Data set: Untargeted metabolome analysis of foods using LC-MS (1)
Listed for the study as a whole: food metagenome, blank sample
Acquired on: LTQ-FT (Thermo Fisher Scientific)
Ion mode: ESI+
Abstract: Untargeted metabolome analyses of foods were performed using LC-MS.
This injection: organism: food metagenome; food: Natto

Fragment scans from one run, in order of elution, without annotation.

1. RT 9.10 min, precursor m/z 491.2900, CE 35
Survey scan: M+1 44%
227.124 (0.11) / 244.193 (0.22) / 345.242 (0.03) /
363.247 (0.04) / 372.275 (1.00) / 373.293 (0.03) /
390.181 (0.05) / 429.404 (0.27) / 447.336 (0.06) /
455.553 (0.05) / 456.397 (0.05) / 461.368 (0.03) /
473.249 (0.30) / 474.396 (0.17) / 482.142 (0.03) /
483.254 (0.03)

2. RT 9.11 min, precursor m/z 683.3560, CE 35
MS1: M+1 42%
409.240 (0.05) / 412.365 (0.05) / 440.324 (0.09) /
537.374 (0.11) / 538.388 (0.06) / 551.507 (0.03) /
555.341 (1.00) / 568.416 (0.44) / 604.545 (0.03) /
648.519 (0.11) / 665.480 (0.87) / 666.561 (0.27)

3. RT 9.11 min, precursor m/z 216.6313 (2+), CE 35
129.025 (0.03) / 147.036 (0.03) / 198.393 (0.07) /
207.753 (1.00) / 210.519 (0.05) / 286.230 (0.10) /
304.221 (0.07)

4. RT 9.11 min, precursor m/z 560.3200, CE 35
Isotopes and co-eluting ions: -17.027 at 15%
241.133 (0.05) / 269.121 (0.10) / 286.233 (0.05) /
356.280 (0.03) / 374.350 (0.05) / 379.295 (0.04) /
396.686 (0.05) / 397.393 (0.19) / 398.443 (0.04) /
414.294 (1.00) / 415.320 (0.09) / 431.336 (0.12) /
432.405 (0.13) / 451.708 (0.05) / 478.895 (0.04) /
488.070 (0.05) / 510.783 (0.04) / 511.389 (0.04) /
517.164 (0.11) / 525.521 (0.11) / 526.566 (0.06) /
533.422 (0.09) / 542.306 (0.48) / 543.357 (0.65) /
544.432 (0.04) / 547.685 (0.07) / 551.234 (0.29) /
552.152 (0.04)

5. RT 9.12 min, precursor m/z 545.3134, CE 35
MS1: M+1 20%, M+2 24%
271.271 (0.15) / 353.165 (0.04) / 364.269 (0.04) /
381.418 (0.03) / 383.408 (0.06) / 399.284 (1.00) /
416.335 (0.04) / 417.276 (0.18) / 509.299 (0.05) /
510.381 (0.12) / 511.476 (0.04) / 518.272 (0.03) /
519.182 (0.04) / 526.514 (0.14) / 527.432 (0.30) /
528.384 (0.39) / 535.683 (0.05) / 536.383 (0.04) /
537.039 (0.03)

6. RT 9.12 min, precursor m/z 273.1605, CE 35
128.968 (0.03) / 130.028 (0.05) / 147.076 (0.11) /
169.051 (0.04) / 209.175 (0.04) / 229.931 (0.04) /
237.224 (0.15) / 246.849 (0.03) / 250.821 (0.07) /
254.930 (0.14) / 255.811 (0.34) / 260.982 (0.04) /
263.934 (0.62) / 264.840 (1.00) / 267.056 (0.06)

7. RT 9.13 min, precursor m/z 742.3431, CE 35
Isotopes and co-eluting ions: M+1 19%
499.427 (0.07) / 596.305 (0.05) / 597.275 (0.03) /
706.445 (0.05) / 707.520 (0.06) / 724.487 (0.37) /
725.511 (1.00)

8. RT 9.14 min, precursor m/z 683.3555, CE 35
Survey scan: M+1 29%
409.284 (0.04) / 440.448 (0.07) / 537.351 (0.12) /
538.301 (0.06) / 550.494 (0.03) / 555.358 (1.00) /
568.468 (0.32) / 648.579 (0.04) / 665.483 (0.61) /
666.496 (0.27) / 674.650 (0.05)

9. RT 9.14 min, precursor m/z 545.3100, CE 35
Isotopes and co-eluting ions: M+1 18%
271.170 (0.14) / 275.293 (0.03) / 371.230 (0.04) /
398.480 (0.09) / 399.342 (1.00) / 400.429 (0.04) /
416.466 (0.09) / 417.357 (0.13) / 509.462 (0.04) /
510.363 (0.09) / 526.480 (0.14) / 527.393 (0.27) /
528.394 (0.34) / 535.499 (0.06) / 536.149 (0.08) /
537.111 (0.04)

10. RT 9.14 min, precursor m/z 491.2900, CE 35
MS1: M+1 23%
226.216 (0.04) / 227.152 (0.11) / 244.194 (0.17) /
363.362 (0.04) / 372.312 (1.00) / 390.383 (0.05) /
429.465 (0.34) / 447.328 (0.06) / 456.388 (0.05) /
472.565 (0.05) / 473.425 (0.25) / 474.484 (0.15) /
482.193 (0.07)

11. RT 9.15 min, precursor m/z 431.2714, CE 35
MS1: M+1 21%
157.196 (0.05) / 175.082 (0.34) / 239.195 (0.04) /
240.260 (0.03) / 268.334 (0.06) / 269.291 (0.06) /
285.270 (0.25) / 286.193 (0.17) / 287.216 (0.09) /
303.310 (0.41) / 304.284 (0.98) / 314.315 (0.05) /
372.222 (0.04) / 379.364 (0.03) / 380.281 (0.06) /
395.653 (0.07) / 396.355 (0.10) / 397.414 (0.14) /
398.378 (0.07) / 413.368 (0.82) / 414.380 (1.00) /
415.322 (0.38) / 420.401 (0.07) / 422.711 (0.38)

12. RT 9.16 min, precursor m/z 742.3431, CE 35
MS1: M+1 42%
499.374 (0.07) / 579.372 (0.03) / 596.410 (0.05) /
706.514 (0.05) / 707.410 (0.07) / 724.435 (0.50) /
725.414 (1.00)
